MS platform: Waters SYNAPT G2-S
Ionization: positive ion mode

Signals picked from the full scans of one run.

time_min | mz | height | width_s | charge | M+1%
3.48 | 125.096 | 1.4e3 | 17 | - | -
3.48 | 335.145 | 1.2e3 | 52 | - | -
3.48 | 261.109 | 1.1e3 | 40 | - | -
3.48 | 427.229 | 8.8e2 | 28 | - | -
3.56 | 147.078 | 3.4e3 | 17 | - | -
3.56 | 358.221 | 3.4e3 | 28 | - | -
3.56 | 307.152 | 3.1e3 | 17 | - | -
3.56 | 304.156 | 2.7e3 | 25 | - | -
3.56 | 401.112 | 2.1e3 | 37 | - | -
3.56 | 309.167 | 2.1e3 | 20 | - | -
3.56 | 321.166 | 1.2e3 | 33 | - | -
3.56 | 416.075 | 1.0e3 | 57 | - | -
3.56 | 271.095 | 6.9e2 | 60 | - | -
3.56 | 325.054 | 4.7e2 | 40 | - | -
3.62 | 394.195 | 3.2e3 | 28 | - | -
3.62 | 137.096 | 2.7e3 | 25 | - | -
3.62 | 401.140 | 2.3e3 | 28 | - | -
3.62 | 317.137 | 4.7e2 | 37 | - | -
3.70 | 231.100 | 3.3e3 | 17 | - | -
3.70 | 255.120 | 2.1e3 | 17 | - | -
3.70 | 221.117 | 2.0e3 | 21 | - | -
3.70 | 167.107 | 1.8e3 | 25 | - | -
3.70 | 211.131 | 1.8e3 | 28 | - | -
3.70 | 477.135 | 1.7e3 | 24 | - | -
3.70 | 203.107 | 1.6e3 | 25 | - | -
3.70 | 211.062 | 1.4e3 | 21 | - | -
3.70 | 173.078 | 1.2e3 | 37 | - | -
3.70 | 125.986 | 8.9e2 | 161 | - | -
3.70 | 123.117 | 8.8e2 | 69 | - | -
3.70 | 465.168 | 5.3e2 | 24 | - | -
3.76 | 137.060 | 2.6e3 | 24 | - | -
3.76 | 451.151 | 1.5e3 | 17 | - | -
3.76 | 229.082 | 1.3e3 | 37 | - | -
3.76 | 214.987 | 8.8e2 | 37 | - | -
3.76 | 298.049 | 7.6e2 | 28 | - | -
3.76 | 109.065 | 7.0e2 | 53 | - | -
3.76 | 321.129 | 5.4e2 | 28 | - | -
3.76 | 196.977 | 4.9e2 | 28 | - | -
3.84 | 443.152 | 3.2e3 | 28 | - | -
3.84 | 252.043 | 9.9e2 | 20 | - | -
3.84 | 377.083 | 9.5e2 | 33 | - | -
3.84 | 382.114 | 7.0e2 | 17 | - | -
3.84 | 152.986 | 6.2e2 | 20 | - | -
3.84 | 217.083 | 6.2e2 | 24 | - | -
3.90 | 326.196 | 3.4e3 | 17 | 1 | 36
3.90 | 370.221 | 1.9e3 | 20 | - | -
3.90 | 552.114 | 8.6e2 | 15 | - | -
3.90 | 154.966 | 8.1e2 | 23 | - | -
3.90 | 209.928 | 4.6e2 | 25 | - | -
3.95 | 181.933 | 6.1e2 | 28 | - | -
4.03 | 166.085 | 1.2e3 | 28 | - | -
4.03 | 179.065 | 1.1e3 | 20 | - | -
4.03 | 136.931 | 1.0e3 | 170 | - | -
4.03 | 277.141 | 1.0e3 | 146 | - | -
4.03 | 312.149 | 1.0e3 | 25 | - | -
4.03 | 159.957 | 7.3e2 | 158 | - | -
4.09 | 189.091 | 2.2e3 | 40 | - | -
4.09 | 455.186 | 2.0e3 | 61 | - | -
4.09 | 151.075 | 1.7e3 | 28 | - | -
4.09 | 301.076 | 1.2e3 | 57 | - | -
4.17 | 221.115 | 2.5e3 | 25 | - | -
4.17 | 287.087 | 2.0e3 | 17 | - | -
4.17 | 345.148 | 1.9e3 | 20 | - | -
4.17 | 140.068 | 1.9e3 | 173 | - | -
4.17 | 425.144 | 1.6e3 | 20 | - | -
4.17 | 523.250 | 1.2e3 | 37 | - | -
4.17 | 469.169 | 8.9e2 | 24 | - | -
4.23 | 237.109 | 2.0e3 | 32 | - | -
4.23 | 253.194 | 7.2e2 | 53 | - | -
4.23 | 217.086 | 6.2e2 | 37 | - | -
4.31 | 229.122 | 3.4e3 | 28 | - | -
4.31 | 118.065 | 3.1e3 | 15 | - | -
4.31 | 123.081 | 2.7e3 | 28 | - | -
4.31 | 163.111 | 2.4e3 | 15 | - | -
4.31 | 201.127 | 2.4e3 | 37 | - | -
4.31 | 223.131 | 2.3e3 | 15 | - | -
4.31 | 219.138 | 2.3e3 | 20 | - | -
4.31 | 141.018 | 1.8e3 | 40 | - | -
4.31 | 159.117 | 1.7e3 | 37 | - | -
4.31 | 143.086 | 1.1e3 | 40 | - | -
4.31 | 187.110 | 8.8e2 | 57 | - | -
4.31 | 281.135 | 8.2e2 | 53 | - | -
4.31 | 171.117 | 7.7e2 | 50 | - | -
4.31 | 173.097 | 7.4e2 | 28 | - | -
4.31 | 351.142 | 7.2e2 | 37 | - | -
4.31 | 325.159 | 7.0e2 | 15 | - | -
4.31 | 155.086 | 6.7e2 | 28 | - | -
4.31 | 175.148 | 6.2e2 | 32 | - | -
4.37 | 195.138 | 2.8e3 | 24 | - | -
4.37 | 177.127 | 2.0e3 | 25 | - | -
4.37 | 164.065 | 1.9e3 | 12 | - | -
4.37 | 309.107 | 1.8e3 | 17 | - | -
4.37 | 446.145 | 1.4e3 | 20 | - | -
4.37 | 456.185 | 1.4e3 | 33 | - | -
4.43 | 142.966 | 8.2e2 | 161 | - | -
4.51 | 175.112 | 3.3e3 | 20 | - | -
4.51 | 211.131 | 3.3e3 | 13 | - | -
4.51 | 294.140 | 3.0e3 | 17 | - | -
4.51 | 172.976 | 2.9e3 | 13 | - | -
4.51 | 301.162 | 2.6e3 | 20 | - | -
4.51 | 165.127 | 2.6e3 | 37 | - | -
4.51 | 387.160 | 2.1e3 | 28 | - | -
4.51 | 163.075 | 1.9e3 | 20 | - | -
4.51 | 460.109 | 1.9e3 | 33 | - | -
4.51 | 161.059 | 1.5e3 | 21 | - | -
4.51 | 217.122 | 1.4e3 | 40 | - | -
4.51 | 157.101 | 1.2e3 | 37 | - | -
4.51 | 311.088 | 9.2e2 | 52 | - | -
4.51 | 209.084 | 7.5e2 | 24 | - | -
4.51 | 232.996 | 6.0e2 | 110 | - | -
4.51 | 251.095 | 4.9e2 | 28 | - | -
4.57 | 403.088 | 3.2e3 | 32 | - | -
4.57 | 445.147 | 2.0e3 | 40 | - | -
4.57 | 191.142 | 2.0e3 | 28 | - | -
4.57 | 148.112 | 1.3e3 | 85 | - | -
4.57 | 453.103 | 1.1e3 | 25 | - | -
4.57 | 131.951 | 5.3e2 | 128 | - | -
4.65 | 303.194 | 2.7e3 | 13 | - | -
4.65 | 308.151 | 1.9e3 | 21 | - | -
4.65 | 297.166 | 1.8e3 | 48 | - | -
4.65 | 415.141 | 5.0e2 | 28 | - | -
4.65 | 311.182 | 3.5e2 | 28 | - | -
4.65 | 201.163 | 3.5e2 | 23 | - | -
4.70 | 180.102 | 2.2e3 | 12 | - | -
4.70 | 273.109 | 1.8e3 | 80 | - | -
4.70 | 373.145 | 1.7e3 | 16 | - | -
4.70 | 183.116 | 1.0e3 | 17 | - | -
4.70 | 192.948 | 7.8e2 | 88 | - | -
4.70 | 486.231 | 6.9e2 | 57 | - | -
4.70 | 209.927 | 5.8e2 | 81 | - | -
4.78 | 306.096 | 2.8e3 | 43 | - | -
4.78 | 291.156 | 1.5e3 | 23 | - | -
4.78 | 281.172 | 1.3e3 | 28 | - | -
4.78 | 223.168 | 1.1e3 | 20 | - | -
4.78 | 279.121 | 6.7e2 | 20 | - | -
4.78 | 425.176 | 5.6e2 | 25 | - | -
4.78 | 270.909 | 3.5e2 | 33 | - | -
4.78 | 187.125 | 3.4e2 | 28 | - | -
4.84 | 457.202 | 3.1e3 | 15 | 1 | 28
4.84 | 307.114 | 3.0e3 | 16 | - | -
4.84 | 165.090 | 2.5e3 | 20 | - | -
4.84 | 126.971 | 1.1e3 | 215 | - | -
4.84 | 309.081 | 6.3e2 | 28 | - | -
4.84 | 217.104 | 5.3e2 | 80 | - | -
4.90 | 197.080 | 2.2e3 | 12 | - | -
4.90 | 318.227 | 1.5e3 | 23 | - | -
4.90 | 196.976 | 1.0e3 | 45 | - | -
4.90 | 471.183 | 9.6e2 | 25 | - | -
4.90 | 149.060 | 7.9e2 | 48 | - | -
4.90 | 261.109 | 4.5e2 | 45 | - | -
4.98 | 125.096 | 3.2e3 | 20 | - | -
4.98 | 370.221 | 2.3e3 | 20 | - | -
4.98 | 149.096 | 1.6e3 | 20 | - | -
4.98 | 467.185 | 1.5e3 | 32 | - | -
4.98 | 471.218 | 1.1e3 | 21 | - | -
4.98 | 361.198 | 9.8e2 | 28 | - | -
4.98 | 371.201 | 7.0e2 | 16 | - | -
4.98 | 193.916 | 4.6e2 | 23 | - | -
5.04 | 283.084 | 3.4e3 | 23 | - | -
5.04 | 289.102 | 2.7e3 | 36 | - | -
5.04 | 298.049 | 2.5e3 | 16 | - | -
5.04 | 383.130 | 1.7e3 | 16 | - | -
5.04 | 299.199 | 1.3e3 | 20 | - | -
5.04 | 271.204 | 1.2e3 | 20 | - | -
5.04 | 316.211 | 1.1e3 | 28 | - | -
5.04 | 121.101 | 1.0e3 | 21 | - | -
5.04 | 117.935 | 9.1e2 | 96 | - | -
5.04 | 286.920 | 8.1e2 | 40 | - | -
5.04 | 311.081 | 6.3e2 | 23 | - | -
5.04 | 150.914 | 5.0e2 | 35 | - | -
5.12 | 113.964 | 2.9e3 | 195 | - | -
5.12 | 235.169 | 2.3e3 | 16 | - | -
5.12 | 181.086 | 1.6e3 | 33 | - | -
5.12 | 151.922 | 1.3e3 | 85 | - | -
5.12 | 130.967 | 1.2e3 | 150 | - | -
5.12 | 192.948 | 9.4e2 | 68 | - | -
5.17 | 268.909 | 2.9e3 | 73 | 1 | 24
5.17 | 217.158 | 2.1e3 | 16 | - | -
5.17 | 245.894 | 1.7e3 | 73 | - | -
5.17 | 112.956 | 1.4e3 | 126 | - | -
5.17 | 250.899 | 9.4e2 | 108 | - | -
5.17 | 181.933 | 8.7e2 | 85 | - | -
5.17 | 305.145 | 6.8e2 | 20 | - | -
5.17 | 237.934 | 6.0e2 | 32 | - | -
5.17 | 196.912 | 4.8e2 | 53 | - | -
5.17 | 184.884 | 4.3e2 | 32 | - | -
5.17 | 199.180 | 4.1e2 | 73 | - | -
5.17 | 214.917 | 4.0e2 | 56 | - | -
5.17 | 222.959 | 4.0e2 | 49 | - | -
5.17 | 287.916 | 3.3e2 | 28 | - | -
5.17 | 191.932 | 3.1e2 | 40 | - | -
5.25 | 455.187 | 2.5e3 | 35 | - | -
5.25 | 497.139 | 2.3e3 | 20 | - | -
5.25 | 208.943 | 1.6e3 | 85 | - | -
5.25 | 191.940 | 1.5e3 | 100 | - | -
5.25 | 218.928 | 1.3e3 | 100 | - | -
5.25 | 236.938 | 1.2e3 | 113 | - | -
5.25 | 209.939 | 9.4e2 | 76 | - | -
5.25 | 179.917 | 4.8e2 | 65 | - | -
5.25 | 227.883 | 3.6e2 | 49 | - | -
